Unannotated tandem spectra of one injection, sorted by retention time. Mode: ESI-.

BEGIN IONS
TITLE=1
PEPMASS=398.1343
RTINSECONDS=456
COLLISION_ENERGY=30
103.912 179
118.899 999
119.908 249
135.902 430
END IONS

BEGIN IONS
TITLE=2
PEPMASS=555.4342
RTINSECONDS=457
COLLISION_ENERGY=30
122.975 40
125.023 59
148.991 74
152.986 107
164.986 256
182.996 49
206.997 102
225.008 999
243.018 65
255.233 117
299.044 223
555.426 197
END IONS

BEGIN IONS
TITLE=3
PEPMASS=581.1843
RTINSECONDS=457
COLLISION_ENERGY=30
164.906 94
167.011 141
206.916 86
220.930 70
235.919 88
236.926 219
276.955 55
277.217 999
445.238 580
533.160 86
581.183 105
END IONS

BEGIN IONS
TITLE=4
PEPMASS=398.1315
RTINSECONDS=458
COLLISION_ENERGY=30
103.913 359
118.899 999
119.907 490
135.902 344
276.266 166
362.156 364
END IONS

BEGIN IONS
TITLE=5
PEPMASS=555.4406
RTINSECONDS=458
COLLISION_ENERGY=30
122.975 44
125.024 79
134.975 54
148.991 93
152.986 128
164.986 276
206.997 116
225.008 999
243.018 44
255.234 117
299.045 208
END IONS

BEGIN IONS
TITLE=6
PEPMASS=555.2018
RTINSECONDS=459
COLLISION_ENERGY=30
122.976 41
125.024 77
148.991 88
152.986 124
164.986 290
206.997 110
225.008 999
225.096 64
255.233 125
299.044 254
END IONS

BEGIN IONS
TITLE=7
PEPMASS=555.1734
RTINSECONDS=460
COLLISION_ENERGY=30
125.024 69
134.976 41
148.990 77
152.986 102
164.986 264
206.997 92
225.008 999
255.233 99
299.045 223
END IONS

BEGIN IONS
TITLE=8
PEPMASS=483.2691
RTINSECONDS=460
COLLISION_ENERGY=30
152.995 140
245.044 63
247.047 44
255.233 999
END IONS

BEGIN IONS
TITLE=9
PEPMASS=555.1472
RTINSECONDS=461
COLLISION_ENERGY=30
125.024 80
134.975 46
148.991 87
152.986 104
164.986 296
206.997 97
225.008 999
255.232 106
299.045 235
END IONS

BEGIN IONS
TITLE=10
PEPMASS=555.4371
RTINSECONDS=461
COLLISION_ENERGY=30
125.024 108
134.975 50
148.991 92
152.986 120
164.986 281
206.997 122
225.007 999
255.233 122
299.044 282
555.435 381
END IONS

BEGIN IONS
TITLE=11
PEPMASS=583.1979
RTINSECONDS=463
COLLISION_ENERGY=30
116.928 223
152.995 470
171.003 169
172.956 244
178.882 318
206.913 418
225.010 386
227.007 593
236.927 514
475.157 380
492.161 292
517.175 265
583.200 999
END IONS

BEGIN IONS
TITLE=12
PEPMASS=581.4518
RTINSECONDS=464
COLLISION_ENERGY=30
125.024 76
148.991 67
152.985 103
164.986 195
182.998 63
206.998 83
225.008 999
243.018 106
281.249 130
299.045 243
581.448 270
END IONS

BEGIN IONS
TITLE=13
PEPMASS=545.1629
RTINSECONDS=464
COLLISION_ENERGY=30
151.018 303
164.904 999
167.011 442
178.884 232
193.907 622
194.918 364
250.945 248
283.202 107
377.267 298
520.486 128
END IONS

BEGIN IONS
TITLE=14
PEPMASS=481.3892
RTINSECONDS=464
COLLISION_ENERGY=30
152.996 999
171.006 156
227.032 80
245.043 912
253.218 261
END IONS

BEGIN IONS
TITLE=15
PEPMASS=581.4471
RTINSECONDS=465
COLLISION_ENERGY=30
125.024 50
148.992 54
152.986 85
164.986 205
182.997 48
206.997 79
225.008 999
243.019 84
281.249 142
299.044 187
581.449 114
END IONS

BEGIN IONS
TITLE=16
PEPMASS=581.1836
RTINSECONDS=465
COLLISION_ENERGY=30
125.024 74
148.992 53
152.986 101
164.986 238
182.996 44
206.997 92
225.008 999
225.099 44
243.019 73
281.249 171
299.044 273
581.185 69
END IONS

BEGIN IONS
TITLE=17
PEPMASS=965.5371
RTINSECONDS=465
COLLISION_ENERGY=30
245.041 52
255.235 124
481.259 963
483.273 999
END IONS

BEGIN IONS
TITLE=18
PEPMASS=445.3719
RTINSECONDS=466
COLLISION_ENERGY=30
167.011 88
277.217 999
END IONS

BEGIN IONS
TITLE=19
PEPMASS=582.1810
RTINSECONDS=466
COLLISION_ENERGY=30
152.986 177
164.986 162
206.996 77
225.008 999
226.010 405
243.019 122
244.023 66
281.248 71
282.253 157
299.045 216
300.047 200
END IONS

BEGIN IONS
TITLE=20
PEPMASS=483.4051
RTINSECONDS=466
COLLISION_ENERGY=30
152.996 69
255.233 999
END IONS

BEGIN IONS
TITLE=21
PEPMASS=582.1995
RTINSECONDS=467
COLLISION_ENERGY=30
136.990 54
148.991 63
152.986 112
164.987 266
165.989 84
206.996 79
225.007 999
226.010 343
243.018 137
282.251 127
299.045 205
300.049 105
582.196 286
END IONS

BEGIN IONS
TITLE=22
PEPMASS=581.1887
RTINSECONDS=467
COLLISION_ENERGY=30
125.025 68
148.991 60
152.986 74
164.986 232
206.997 82
225.007 999
243.019 100
281.249 149
299.045 215
581.189 98
END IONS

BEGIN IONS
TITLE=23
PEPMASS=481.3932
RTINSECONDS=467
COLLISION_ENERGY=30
152.995 999
171.007 128
227.032 107
245.044 884
253.217 261
END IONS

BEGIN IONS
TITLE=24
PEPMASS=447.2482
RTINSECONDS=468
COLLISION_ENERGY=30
185.023 61
277.215 128
279.232 999
279.329 43
END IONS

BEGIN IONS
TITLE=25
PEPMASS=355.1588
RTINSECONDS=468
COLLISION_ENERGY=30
100.932 301
116.928 999
130.874 47
END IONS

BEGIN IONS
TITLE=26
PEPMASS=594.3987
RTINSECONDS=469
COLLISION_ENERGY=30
255.234 238
294.168 56
338.155 999
594.394 463
END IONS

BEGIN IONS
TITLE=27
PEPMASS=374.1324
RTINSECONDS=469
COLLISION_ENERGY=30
103.912 980
118.900 999
119.907 745
135.902 613
338.151 734
END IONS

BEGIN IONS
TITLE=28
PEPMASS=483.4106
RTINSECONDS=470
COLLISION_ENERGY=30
152.996 75
255.233 999
END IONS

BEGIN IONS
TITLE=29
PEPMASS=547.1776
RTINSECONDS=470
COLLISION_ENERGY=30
347.260 62
379.286 999
END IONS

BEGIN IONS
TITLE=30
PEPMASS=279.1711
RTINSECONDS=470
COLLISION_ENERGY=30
219.785 999
END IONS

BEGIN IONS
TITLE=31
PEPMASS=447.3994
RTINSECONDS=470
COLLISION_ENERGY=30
279.233 999
END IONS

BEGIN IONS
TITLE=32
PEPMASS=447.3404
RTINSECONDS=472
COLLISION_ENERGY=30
279.233 999
END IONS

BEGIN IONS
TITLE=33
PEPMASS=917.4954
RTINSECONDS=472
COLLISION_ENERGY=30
279.234 581
447.252 999
917.494 541
END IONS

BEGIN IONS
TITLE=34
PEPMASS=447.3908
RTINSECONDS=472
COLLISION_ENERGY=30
279.233 999
END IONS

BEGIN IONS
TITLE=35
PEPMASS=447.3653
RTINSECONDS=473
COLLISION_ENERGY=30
279.233 999
END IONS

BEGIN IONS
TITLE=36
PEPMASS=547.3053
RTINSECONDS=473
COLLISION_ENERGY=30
164.905 83
178.884 83
193.908 93
194.916 63
210.911 42
347.259 58
379.286 999
END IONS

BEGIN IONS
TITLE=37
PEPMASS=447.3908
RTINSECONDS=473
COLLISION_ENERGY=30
279.233 999
END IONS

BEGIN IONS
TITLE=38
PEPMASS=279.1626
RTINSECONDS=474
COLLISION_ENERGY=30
125.929 999
END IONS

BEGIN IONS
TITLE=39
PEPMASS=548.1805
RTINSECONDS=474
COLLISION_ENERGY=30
110.985 45
163.896 45
164.905 171
165.905 60
167.011 52
178.884 155
178.921 45
179.885 94
193.908 178
194.912 138
195.917 73
210.910 44
249.931 41
250.942 59
267.942 76
348.264 69
379.286 189
380.159 46
380.290 999
512.163 41
530.170 58
548.181 121
END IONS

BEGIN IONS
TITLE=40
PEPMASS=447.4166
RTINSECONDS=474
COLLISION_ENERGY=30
279.233 999
END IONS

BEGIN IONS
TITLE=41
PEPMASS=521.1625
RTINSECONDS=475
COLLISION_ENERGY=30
116.928 234
145.045 64
163.896 180
164.906 923
178.884 950
178.920 616
193.907 999
194.915 566
204.938 212
206.915 211
210.911 319
220.932 119
234.946 160
236.927 242
248.926 234
249.934 396
250.943 822
252.924 146
267.946 128
353.143 155
521.161 356
END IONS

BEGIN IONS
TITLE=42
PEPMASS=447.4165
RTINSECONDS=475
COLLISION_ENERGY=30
279.233 999
END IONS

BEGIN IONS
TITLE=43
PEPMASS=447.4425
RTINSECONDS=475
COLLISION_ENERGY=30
279.233 999
END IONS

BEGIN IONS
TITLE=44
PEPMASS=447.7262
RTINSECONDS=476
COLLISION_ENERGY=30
279.233 574
280.237 999
END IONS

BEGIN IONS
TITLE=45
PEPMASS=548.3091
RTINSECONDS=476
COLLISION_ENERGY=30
163.896 45
164.904 204
165.905 77
167.011 85
178.884 132
178.921 43
179.885 48
193.908 114
194.913 158
195.916 63
210.911 68
249.933 77
250.939 52
266.936 68
348.263 49
379.288 202
380.164 45
380.289 999
END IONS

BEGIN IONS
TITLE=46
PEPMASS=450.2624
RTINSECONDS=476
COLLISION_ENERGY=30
279.233 192
280.237 999
281.241 517
282.243 717
END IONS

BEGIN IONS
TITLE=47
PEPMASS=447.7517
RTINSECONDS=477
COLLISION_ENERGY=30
279.233 370
280.237 999
END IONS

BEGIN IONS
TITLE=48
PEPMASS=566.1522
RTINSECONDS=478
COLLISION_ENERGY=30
163.899 144
164.906 96
177.914 215
193.908 999
194.917 103
249.933 113
447.257 106
530.177 504
END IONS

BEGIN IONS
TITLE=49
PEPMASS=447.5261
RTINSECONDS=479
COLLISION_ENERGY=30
279.233 999
END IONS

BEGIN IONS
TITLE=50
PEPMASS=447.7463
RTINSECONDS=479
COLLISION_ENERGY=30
279.233 364
280.237 999
END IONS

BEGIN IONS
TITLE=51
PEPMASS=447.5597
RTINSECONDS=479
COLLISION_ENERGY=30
279.233 999
END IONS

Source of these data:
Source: Ipomoea batatas
Instrument: Shimadzu LCMS-9030
This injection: strain: Bellevue; material: leaves; extract: 80% methanol; method: reversed-phase C18, negative mode, Shimadzu LCMS-9030 qTOF; sample source: leaves Biological Replication; number: 4
Dataset: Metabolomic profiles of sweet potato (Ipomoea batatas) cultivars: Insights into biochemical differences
